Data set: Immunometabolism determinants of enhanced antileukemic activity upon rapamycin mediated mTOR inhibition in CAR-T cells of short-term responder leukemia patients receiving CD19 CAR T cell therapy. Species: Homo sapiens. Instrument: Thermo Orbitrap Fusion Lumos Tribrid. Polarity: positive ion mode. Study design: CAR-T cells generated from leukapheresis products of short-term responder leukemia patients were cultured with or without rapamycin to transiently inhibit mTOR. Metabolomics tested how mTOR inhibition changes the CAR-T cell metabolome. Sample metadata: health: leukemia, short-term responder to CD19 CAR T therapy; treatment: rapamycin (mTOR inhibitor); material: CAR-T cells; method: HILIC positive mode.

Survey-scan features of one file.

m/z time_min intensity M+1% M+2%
254.1751 6.28 1.1e5 - -
118.0321 6.29 2.5e5 - -
130.0862 6.29 2.1e5 - -
102.1307 6.30 5.8e5 - -
254.0179 6.30 2.3e5 - -
256.2636 6.30 1.2e5 - -
101.0598 6.30 1.2e5 - -
230.0039 6.31 1.5e5 - -
121.9661 6.32 1.2e6 - -
100.0757 6.32 6.4e5 - -
665.5311 6.32 4.9e5 30 -
181.0334 6.32 1.1e5 - -
147.9836 6.33 8.0e5 - -
144.9884 6.33 3.3e5 - -
144.9888 6.33 3.2e5 - -
211.9932 6.33 2.8e5 - -
146.9872 6.33 1.5e5 - -
253.0205 6.34 7.3e5 - -
354.3366 6.34 1.3e5 - -
102.1215 6.34 1.2e5 - -
605.5504 6.35 8.9e5 44 14
90.0549 6.35 7.0e5 - -
183.1016 6.35 1.2e5 - -
150.0914 6.35 1.1e5 - -
198.1853 6.35 1.1e5 - -
121.9661 6.36 1.0e6 - -
81.0447 6.36 7.7e5 - -
100.0757 6.36 7.7e5 - -
75.0997 6.36 7.4e5 - -
97.0760 6.36 6.4e5 - -
742.5374 6.36 4.0e5 - -
193.1223 6.36 1.2e5 - -
187.9569 6.37 1.5e5 - -
103.9553 6.38 1.2e6 - -
603.5347 6.39 3.5e5 45 -
144.9752 6.41 2.2e5 - -
102.1220 6.42 1.4e5 - -
148.1120 6.45 1.8e5 - -
743.5411 6.46 2.2e5 - -
211.9971 6.46 1.2e5 - -
162.0661 6.47 1.9e5 - -
75.0997 6.48 7.9e5 - -
90.0549 6.49 6.0e5 - -
468.3893 6.50 1.6e5 - -
103.1247 6.50 2.3e5 - -
253.1912 6.51 1.4e5 - -
120.0807 6.52 9.0e5 - -
271.0144 6.52 4.7e5 - -
152.0473 6.52 1.7e5 - -
121.9661 6.54 1.1e6 - -
144.9892 6.54 2.6e5 - -
172.1332 6.55 1.2e5 - -
212.1645 6.57 1.7e5 - -
194.1176 6.57 1.2e5 - -
97.0760 6.58 6.4e5 - -
647.4587 6.58 6.0e5 52 -
120.0808 6.59 1.2e6 - -
100.0757 6.59 7.1e5 - -
250.0253 6.59 4.0e5 - -
179.1067 6.59 1.3e5 - -
212.1282 6.59 1.3e5 - -
139.1230 6.60 8.5e5 - -
208.9986 6.60 1.7e5 - -
84.0444 6.60 1.5e5 - -
141.1022 6.60 1.1e5 - -
397.9629 6.61 1.4e5 - -
106.0733 6.63 1.5e5 - -
866.5536 6.63 1.1e5 72 -
143.1180 6.64 1.2e5 - -
81.0447 6.65 7.5e5 - -
123.0553 6.66 1.3e5 - -
196.1809 6.66 1.3e5 - -
579.5337 6.67 1.3e5 - -
577.5188 6.68 3.1e5 45 -
721.5557 6.68 2.3e5 - -
121.9661 6.69 1.1e6 - -
716.5218 6.69 2.1e5 - -
254.0244 6.70 1.3e5 - -
105.9535 6.71 4.1e5 - -
141.0910 6.71 1.2e5 - -
120.0808 6.72 1.4e6 - -
112.0393 6.72 4.2e5 - -
620.4648 6.72 2.2e5 - -
356.0702 6.72 1.2e5 - -
720.5511 6.73 4.7e5 - -
210.0091 6.73 2.8e5 - -
102.1312 6.74 4.9e5 - -
169.9659 6.74 1.1e5 - -
144.9885 6.75 2.3e5 - -
75.0997 6.76 8.5e5 - -
88.1121 6.76 4.0e5 - -
87.0916 6.76 2.9e5 - -
139.0502 6.76 1.3e5 - -
392.2281 6.76 1.2e5 - -
454.4256 6.77 2.1e5 - -
270.1449 6.77 1.7e5 - -
178.0711 6.78 1.1e6 - -
102.1236 6.78 2.5e5 - -
364.1423 6.78 2.4e5 - -
701.5586 6.78 1.9e5 - -
378.2121 6.79 1.3e5 - -
290.2692 6.80 2.4e5 - -
113.0597 6.80 1.3e5 - -
504.0411 6.80 1.1e5 - -
103.1339 6.81 1.1e5 - -
144.9888 6.82 2.3e5 - -
110.0212 6.83 1.1e5 - -
75.0997 6.84 1.0e6 - -
81.0447 6.85 7.5e5 - -
229.0199 6.85 1.3e5 - -
153.1022 6.85 1.2e5 - -
312.1556 6.87 1.7e5 - -
692.5219 6.88 1.8e5 - -
102.0914 6.89 3.4e5 - -
690.5058 6.89 1.5e5 - -
81.0699 6.89 1.4e5 - -
665.4606 6.89 1.4e5 - -
154.0611 6.89 1.3e5 - -
752.5578 6.89 1.1e5 - -
103.9553 6.90 9.0e5 - -
424.3635 6.90 1.3e5 - -
736.5421 6.90 1.2e5 - -
102.1309 6.91 4.9e5 - -
99.0917 6.91 1.8e5 - -
388.2542 6.91 1.4e5 - -
610.1839 6.91 1.2e5 - -
164.0567 6.91 1.2e5 - -
136.0617 6.92 6.5e5 - -
95.0604 6.92 5.0e5 - -
112.0586 6.92 1.6e5 - -
86.0600 6.93 1.1e6 - -
87.0552 6.93 6.0e5 - -
105.0658 6.93 5.7e5 - -
168.9825 6.93 1.7e5 - -
137.0710 6.93 1.5e5 - -
530.2874 6.93 1.1e5 - -
113.0457 6.94 2.6e5 - -
346.1316 6.94 1.7e5 - -
200.1282 6.94 1.3e5 - -
102.1314 6.95 4.9e5 - -
74.0987 6.95 3.2e5 - -
85.0760 6.95 1.3e5 - -
72.0807 6.95 1.2e5 - -
150.1125 6.95 1.2e5 - -
117.0659 6.96 1.5e5 - -
154.1227 6.96 1.2e5 - -
211.1440 6.96 1.1e5 - -
137.1073 6.97 4.7e5 - -
106.0650 6.97 1.4e5 - -
226.1076 6.97 1.2e5 - -
247.1667 6.98 1.0e6 - -
88.0757 6.98 6.6e5 - -
134.0964 6.98 1.8e5 - -
816.7016 6.98 1.7e5 - -
127.0502 6.98 1.2e5 - -
136.0950 6.99 1.4e6 - -
813.6833 6.99 1.1e6 - -
88.0505 6.99 1.1e6 - -
101.1074 6.99 5.7e5 - -
141.0659 6.99 3.4e5 - -
100.0393 6.99 1.7e5 - -
290.1603 6.99 1.5e5 - -
262.1915 6.99 1.5e5 - -
253.1184 6.99 1.4e5 - -
238.1441 6.99 1.3e5 - -
131.1179 6.99 1.3e5 - -
270.2429 6.99 1.1e5 - -
102.1316 7.00 3.9e5 - -
178.1227 7.00 1.6e5 - -
304.3000 7.00 1.3e5 - -
128.0706 7.00 1.3e5 - -
769.5557 7.00 1.2e5 - -
121.9661 7.01 9.2e5 - -
248.1699 7.01 1.3e5 - -
814.6867 7.02 6.5e5 70 -
73.0760 7.02 5.4e5 - -
114.0662 7.02 2.2e5 - -
186.9932 7.02 2.1e5 - -
127.0978 7.02 1.5e5 - -
152.1070 7.02 1.4e5 - -
205.0036 7.02 1.4e5 - -
181.1700 7.02 1.2e5 - -
705.5849 7.03 6.1e5 32 -
787.6678 7.03 3.3e5 48 -
811.6677 7.03 1.8e5 50 -
163.1230 7.03 1.7e5 - -
186.1602 7.03 1.6e5 - -
368.1810 7.03 1.3e5 - -
228.0198 7.04 9.3e5 - -
196.1445 7.04 3.7e5 - -
121.0841 7.04 3.0e5 - -
104.1070 7.04 2.2e5 - -
224.1759 7.04 2.1e5 - -
262.0857 7.04 1.8e5 - -
236.1759 7.04 1.2e5 - -
127.0866 7.05 4.8e5 - -
95.0604 7.05 4.3e5 - -
129.1022 7.06 1.2e6 7 -
136.0618 7.06 5.2e5 - -
106.0692 7.06 1.4e5 - -
94.0651 7.06 1.2e5 - -
110.0601 7.07 1.3e5 - -
126.0549 7.07 1.2e5 - -
88.0757 7.08 1.2e6 6 -
86.0964 7.08 8.8e5 10 -
717.5899 7.08 1.8e5 - -
546.4879 7.08 1.5e5 - -
759.6364 7.08 1.4e5 - -
103.0865 7.08 1.2e5 - -
115.0865 7.09 6.3e5 - -
182.1652 7.09 4.0e5 - -
170.1288 7.09 4.0e5 - -
90.0913 7.09 2.4e5 - -
197.1648 7.09 1.5e5 - -
675.5433 7.09 1.4e5 - -
401.2070 7.09 1.3e5 - -
333.3346 7.09 1.2e5 - -
512.4155 7.09 1.2e5 - -
101.1074 7.10 4.1e5 - -
102.1236 7.10 2.3e5 - -
75.0553 7.10 2.0e5 - -
106.0651 7.10 2.0e5 - -
145.0971 7.10 1.9e5 - -
123.0916 7.10 1.3e5 - -
731.6057 7.11 3.3e5 59 22
184.0734 7.11 2.5e5 - -
81.0447 7.12 7.9e5 - -
156.1131 7.12 6.8e5 10 -
725.5570 7.12 1.5e5 - -
119.1260 7.13 4.9e5 - -
360.3625 7.13 2.0e5 - -
122.0812 7.15 2.3e5 - -
92.0576 7.16 1.6e5 - -
502.2925 7.16 1.4e5 - -
85.0284 7.16 1.3e5 - -
232.9983 7.17 4.5e5 - -
137.1073 7.17 2.2e5 - -
689.5586 7.20 1.3e5 - -
721.5062 7.21 6.1e5 - -
102.1313 7.21 3.9e5 - -
332.3313 7.23 3.8e5 - -
760.5702 7.23 1.3e5 - -
124.0869 7.24 1.1e6 - -
119.1259 7.24 5.9e5 - -
722.5095 7.25 3.3e5 31 -
443.3054 7.25 1.4e5 - -
141.9833 7.27 2.0e5 - -
183.0616 7.27 1.5e5 - -
88.0757 7.29 4.8e5 - -
92.0369 7.29 3.9e5 - -
241.0967 7.29 1.2e5 - -
139.1230 7.30 6.1e5 - -
202.0136 7.30 1.1e5 - -
102.1313 7.31 2.6e5 - -
102.1315 7.31 2.0e5 - -
235.2382 7.32 1.9e5 - -
175.9853 7.32 1.6e5 - -
102.1336 7.32 1.3e5 - -
537.8789 7.32 1.3e5 - -
204.9949 7.33 7.7e5 - -
167.9641 7.33 3.4e5 - -
208.9907 7.33 3.2e5 - -
100.1121 7.33 3.0e5 - -
312.3628 7.33 1.2e5 - -
111.0553 7.34 5.3e5 - -
256.3000 7.34 4.9e5 - -
202.9942 7.34 2.6e5 - -
162.9689 7.35 2.5e5 - -
203.9955 7.35 1.6e5 - -
203.9712 7.35 1.5e5 - -
199.0390 7.35 1.4e5 - -
164.9671 7.36 1.4e5 - -
181.9790 7.36 1.3e5 - -
163.9684 7.37 9.2e5 - -
119.1259 7.37 7.6e5 - -
157.9746 7.37 6.2e5 - -
165.9653 7.37 5.2e5 18 -
200.0046 7.37 3.0e5 - -
214.9876 7.39 5.4e5 - -
206.9919 7.39 4.7e5 - -
141.9834 7.39 3.2e5 - -
159.9700 7.39 2.9e5 - -
286.0729 7.39 2.2e5 - -
199.9989 7.39 1.5e5 - -
124.0869 7.40 8.6e5 - -
165.0509 7.40 6.1e5 - -
201.9757 7.40 4.1e5 - -
158.0125 7.40 3.9e5 - -
200.0231 7.40 3.3e5 - -
154.9774 7.40 1.1e5 - -
197.0008 7.40 1.1e5 - -
139.9879 7.41 8.1e5 - -
240.0469 7.41 1.6e5 - -
187.2250 7.42 3.3e5 - -
218.0233 7.43 2.3e5 - -
117.1135 7.44 2.8e5 - -
202.0003 7.44 2.3e5 - -
457.3044 7.44 1.5e5 - -
155.9742 7.44 1.4e5 - -
204.0197 7.46 1.3e5 - -
81.0447 7.48 8.3e5 7 -
180.1092 7.48 1.2e5 - -
102.1326 7.48 1.2e5 - -
216.0278 7.49 5.6e5 - -
235.0499 7.50 1.3e6 7 15
175.0012 7.50 2.7e5 - -
175.0287 7.50 2.3e5 - -
102.1317 7.50 1.5e5 - -
238.0487 7.51 3.9e5 - -
264.1014 7.51 1.7e5 - -
184.0030 7.53 4.2e5 - -
103.1310 7.55 8.3e5 - -
92.0369 7.55 3.6e5 - -
158.0021 7.55 1.4e5 - -
197.0332 7.56 2.1e5 - -
173.0332 7.57 5.5e5 - -
291.1077 7.57 2.4e5 - -
156.0066 7.58 3.6e5 - -
759.5638 7.58 2.8e5 - -
214.0597 7.58 2.7e5 - -
154.0050 7.58 1.4e5 - -
216.0552 7.58 1.3e5 - -
293.1032 7.59 1.1e5 - -
81.0447 7.62 7.6e5 - -
234.0579 7.62 2.4e5 - -
432.2801 7.62 1.2e5 - -
139.1230 7.63 5.5e5 - -
117.1135 7.63 3.1e5 - -
627.5343 7.63 2.5e5 48 -
241.7055 7.63 2.3e5 - -
241.2038 7.66 6.6e5 - -
572.3341 7.67 2.9e5 44 -
290.1172 7.67 1.4e5 - -
481.3998 7.68 3.3e5 - -
742.5374 7.68 2.3e5 47 27
487.0142 7.68 1.6e5 - -
182.0317 7.68 1.6e5 - -
124.0869 7.69 7.2e5 - -
277.1911 7.69 4.0e5 - -
218.2115 7.69 1.2e5 - -
86.0964 7.72 1.1e6 - -
157.1699 7.72 2.8e5 - -
176.9966 7.72 1.1e5 - -
162.0087 7.73 1.3e6 - -
122.0964 7.74 5.3e5 - -
81.0447 7.75 8.1e5 - -
125.1073 7.78 8.9e5 - -
124.0869 7.78 6.3e5 - -
119.1260 7.78 4.9e5 - -
124.0869 7.83 5.7e5 - -
122.0964 7.83 4.2e5 - -
103.1311 7.85 3.4e5 - -
120.0808 7.86 3.3e5 13 -
86.0964 7.87 1.1e6 - -
81.0447 7.87 7.6e5 - -
504.0409 7.88 1.5e5 - -
75.0997 7.90 3.1e5 - -
558.3184 7.91 3.1e5 39 -
123.0804 7.92 1.4e5 - -
81.0447 7.92 7.7e5 - -
554.2874 7.93 5.0e5 38 -
556.3029 7.93 3.9e5 30 -
389.2686 7.94 3.3e5 26 -
588.3408 7.94 1.2e5 - -
268.9985 7.95 1.5e5 - -
811.6679 7.96 1.1e6 46 -
119.1259 7.96 4.4e5 - -
801.6819 7.96 2.7e5 48 -
426.3195 7.96 1.8e5 49 -
90.4091 7.96 1.7e5 - -
827.6990 7.96 1.3e5 60 -
94.1356 7.97 7.7e5 - -
799.6682 7.97 4.2e5 57 -
871.7362 7.97 2.1e5 55 24
835.6651 7.97 1.8e5 51 -
809.6521 7.97 1.3e5 62 -
706.5933 7.98 1.3e6 24 5
508.3032 7.98 1.6e5 - -
164.0069 7.99 5.8e5 - -
785.6523 7.99 5.7e5 55 -
86.0964 8.00 1.2e6 - -
95.0604 8.00 4.1e5 - -
123.0804 8.00 1.2e5 - -
81.0447 8.01 7.4e5 - -
759.6365 8.01 7.0e5 55 13
757.6206 8.01 1.6e5 48 -
745.6213 8.01 1.1e5 - -
124.0869 8.02 5.4e5 - -
115.1230 8.02 2.5e5 - -
677.5588 8.02 1.4e5 - -
196.1809 8.02 1.2e5 - -
125.1073 8.03 7.9e5 - -
729.5899 8.03 3.8e5 59 -
146.1652 8.03 1.8e5 - -
717.5900 8.04 1.4e6 43 10
240.2323 8.04 1.4e5 - -
725.5564 8.05 7.5e5 46 -
101.1073 8.05 3.5e5 - -
371.2644 8.05 3.1e5 55 -
343.2955 8.05 1.9e5 - -
